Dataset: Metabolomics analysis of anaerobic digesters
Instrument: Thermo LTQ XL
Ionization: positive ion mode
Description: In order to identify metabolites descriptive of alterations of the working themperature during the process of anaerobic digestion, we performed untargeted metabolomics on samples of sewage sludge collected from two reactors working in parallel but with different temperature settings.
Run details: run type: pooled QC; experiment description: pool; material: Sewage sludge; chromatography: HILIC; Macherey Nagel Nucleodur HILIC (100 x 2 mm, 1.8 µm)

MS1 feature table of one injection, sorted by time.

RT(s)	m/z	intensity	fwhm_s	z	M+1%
1209	503.376	9.7e3	17	-	-
1209	151.096	9.5e3	49	-	-
1209	83.060	9.4e3	53	-	-
1210	140.001	2.4e5	13	-	-
1210	325.073	1.9e4	48	-	-
1210	384.081	1.6e4	15	-	-
1210	165.965	9.3e3	33	-	-
1213	114.091	1.5e4	11	-	-
1214	287.116	1.2e5	31	-	-
1214	242.087	1.0e4	15	-	-
1215	164.106	5.4e4	9	-	-
1215	286.119	2.4e4	23	-	-
1215	289.113	9.6e3	24	-	-
1216	104.107	9.9e3	13	-	-
1217	140.002	2.0e5	6	-	-
1218	64.015	3.5e5	5	-	-
1218	326.067	1.5e4	23	-	-
1218	183.047	1.4e4	48	-	-
1218	411.321	1.1e4	21	-	-
1218	256.952	9.1e3	8	-	-
1218	109.076	8.0e3	26	-	-
1219	120.966	2.3e4	22	-	-
1220	81.987	3.3e4	52	-	-
1220	96.921	1.0e4	12	-	-
1221	164.106	4.8e4	4	-	-
1221	146.099	1.5e4	13	-	-
1221	166.116	9.5e3	10	-	-
1222	286.107	1.7e4	13	-	-
1222	56.049	8.2e3	14	-	-
1223	158.986	9.0e3	9	-	-
1224	98.975	1.3e4	39	-	-
1224	286.121	1.6e4	36	-	-
1225	59.061	2.5e4	10	-	-
1225	112.895	1.9e4	40	-	-
1225	242.087	1.1e4	9	-	-
1226	165.109	2.6e5	25	-	-
1226	200.026	1.6e4	14	-	-
1227	326.067	1.4e4	37	-	-
1227	212.086	9.3e3	43	-	-
1228	105.042	9.6e3	24	-	-
1228	198.950	8.6e3	19	-	-
1229	114.091	1.6e4	20	-	-
1229	503.376	9.1e3	17	-	-
1230	64.015	2.8e5	5	-	-
1230	288.117	1.4e4	21	-	-
1230	243.287	9.3e3	40	-	-
1232	204.141	1.3e4	22	-	-
1233	124.087	8.5e3	24	-	-
1234	64.015	3.4e5	19	-	-
1234	118.086	3.1e4	6	-	-
1234	414.323	1.2e4	7	-	-
1234	114.892	9.8e3	32	-	-
1234	172.152	8.9e3	21	-	-
1234	200.019	8.0e3	20	-	-
1235	164.115	2.2e4	19	-	-
1235	611.354	1.1e4	20	-	-
1235	240.999	1.1e4	14	-	-
1235	66.149	8.8e3	103	-	-
1235	95.060	8.3e3	13	-	-
1237	81.044	9.2e3	21	-	-
1240	64.015	3.4e5	11	-	-
1241	164.106	6.1e4	15	-	-
1241	199.180	8.5e3	15	-	-
1242	164.098	9.2e3	11	-	-
1242	158.984	8.4e3	22	-	-
1243	165.109	2.7e5	14	1	6
1243	164.116	3.1e4	16	-	-
1244	242.087	1.2e4	33	-	-
1244	172.152	8.1e3	9	-	-
1245	181.028	2.4e5	20	-	-
1245	193.143	9.8e3	9	-	-
1245	278.955	8.5e3	8	-	-
1247	64.015	3.2e5	7	-	-
1247	74.096	1.1e5	41	-	-
1247	288.117	1.2e4	13	-	-
1247	146.099	1.2e4	7	-	-
1247	382.028	9.7e3	9	-	-
1248	325.072	1.5e4	18	-	-
1248	131.162	1.0e4	13	-	-
1248	195.122	9.2e3	18	-	-
1249	165.115	1.6e4	13	-	-
1250	182.031	1.4e4	29	-	-
1251	146.094	1.8e4	8	-	-
1251	80.993	9.8e3	15	-	-
1251	378.321	8.5e3	33	-	-
1251	326.068	1.5e4	22	-	-
1251	204.141	9.7e3	9	-	-
1251	164.094	8.1e3	14	-	-
1252	146.093	2.5e4	4	-	-
1252	306.263	1.0e4	47	-	-
1255	104.992	1.3e4	21	-	-
1256	104.107	1.2e4	11	-	-
1256	87.091	9.2e3	22	-	-
1256	524.305	8.3e3	5	-	-
1257	165.109	2.9e5	14	-	-
1258	330.336	1.1e4	103	-	-
1258	200.027	8.2e3	21	-	-
1260	105.042	1.1e4	24	-	-
1260	178.125	2.7e4	64	-	-
1260	77.071	1.6e4	13	-	-
1260	278.955	9.4e3	24	-	-
1261	503.376	9.6e3	13	-	-
1261	139.990	8.1e3	31	-	-
1262	81.987	2.7e4	10	-	-
1262	117.113	1.3e4	5	-	-
1263	286.120	1.9e4	38	-	-
1264	64.015	3.7e5	13	-	-
1264	165.109	3.1e5	12	-	-
1264	112.896	1.5e4	4	-	-
1264	590.425	9.4e3	22	-	-
1265	455.347	1.4e4	38	-	-
1265	124.095	1.2e4	17	-	-
1265	325.072	1.2e4	5	-	-
1265	114.892	9.5e3	5	-	-
1266	164.079	1.8e4	23	-	-
1266	151.096	1.1e4	18	-	-
1267	164.103	2.7e4	8	-	-
1267	480.279	1.0e4	10	-	-
1269	325.072	1.6e4	5	-	-
1269	268.099	1.1e4	8	-	-
1269	194.117	8.9e3	30	-	-
1270	192.141	4.5e4	10	1	18
1270	146.094	2.0e4	14	-	-
1270	158.986	8.2e3	13	-	-
1271	242.087	1.2e4	18	-	-
1272	112.895	2.5e4	17	-	-
1272	302.305	1.4e4	14	-	-
1272	123.093	8.1e3	9	-	-
1273	325.073	1.8e4	15	-	-
1273	286.107	1.6e4	25	-	-
1273	77.071	1.5e4	9	-	-
1273	260.044	1.0e4	9	-	-
1273	79.029	8.4e3	18	-	-
1273	547.403	8.2e3	8	-	-
1274	267.172	9.7e3	16	-	-
1274	289.113	8.4e3	38	-	-
1275	164.116	3.5e4	9	-	-
1275	117.113	1.3e4	8	-	-
1277	123.091	4.0e5	4	-	-
1277	114.091	1.4e4	11	-	-
1277	358.367	1.3e4	37	-	-
1278	164.094	1.1e4	7	-	-
1278	83.060	1.0e4	36	-	-
1278	164.125	9.1e3	7	-	-
1278	246.206	3.7e4	72	-	-
1278	268.103	1.2e4	14	-	-
1280	354.941	9.4e3	11	-	-
1282	124.087	9.9e3	28	-	-
1283	287.117	1.1e5	204	1	10
1283	81.987	3.1e4	23	-	-
1283	105.042	1.2e4	12	-	-
1284	268.103	1.6e4	35	-	-
1284	158.985	1.0e4	15	-	-
1285	64.015	2.9e5	11	-	-
1286	222.005	9.1e3	28	-	-
1287	165.109	3.1e5	26	-	-
1287	192.141	4.7e4	83	-	-
1287	435.250	1.7e4	45	-	-
1287	326.066	1.4e4	25	-	-
1287	204.141	1.4e4	34	-	-
1287	286.124	9.7e3	10	-	-
1287	166.116	8.8e3	20	-	-
1287	207.159	8.0e3	24	-	-
1287	60.057	1.2e4	12	-	-
1288	382.028	9.5e3	19	-	-
1290	140.001	1.4e5	35	-	-
1290	204.994	9.1e3	17	-	-
1291	164.049	1.7e4	235	-	-
1291	112.896	1.7e4	16	-	-
1291	204.016	9.0e3	25	-	-
1292	120.966	2.6e4	71	-	-
1293	479.279	1.1e4	17	-	-
1295	164.098	1.4e4	8	-	-
1295	503.376	9.3e3	5	-	-
1296	74.096	9.7e4	23	-	-
1296	164.119	1.4e4	13	-	-
1296	567.328	1.2e4	25	-	-
1296	64.015	2.9e5	10	-	-
1297	81.044	9.7e3	14	-	-
1298	590.425	8.3e3	21	-	-
1299	164.140	1.6e4	19	-	-
1300	164.080	1.7e4	28	-	-
1301	165.109	3.3e5	9	-	-
1301	150.094	1.2e4	42	-	-
1301	286.128	8.3e3	19	-	-
1302	325.073	1.6e4	15	-	-
1303	60.044	4.0e5	5	1	2
1303	104.992	1.2e4	20	-	-
1303	326.069	9.7e3	9	-	-
1304	165.107	1.8e4	14	-	-
1304	167.110	1.3e4	51	-	-
1305	95.060	8.1e3	13	-	-
1305	64.015	2.9e5	6	-	-
1305	151.096	9.5e3	34	-	-
1306	166.106	1.9e5	222	-	-
1306	146.093	2.1e4	8	-	-
1306	286.106	1.8e4	17	-	-
1306	286.122	1.2e4	28	-	-
1308	325.072	1.6e4	6	-	-
1308	326.066	1.5e4	26	-	-
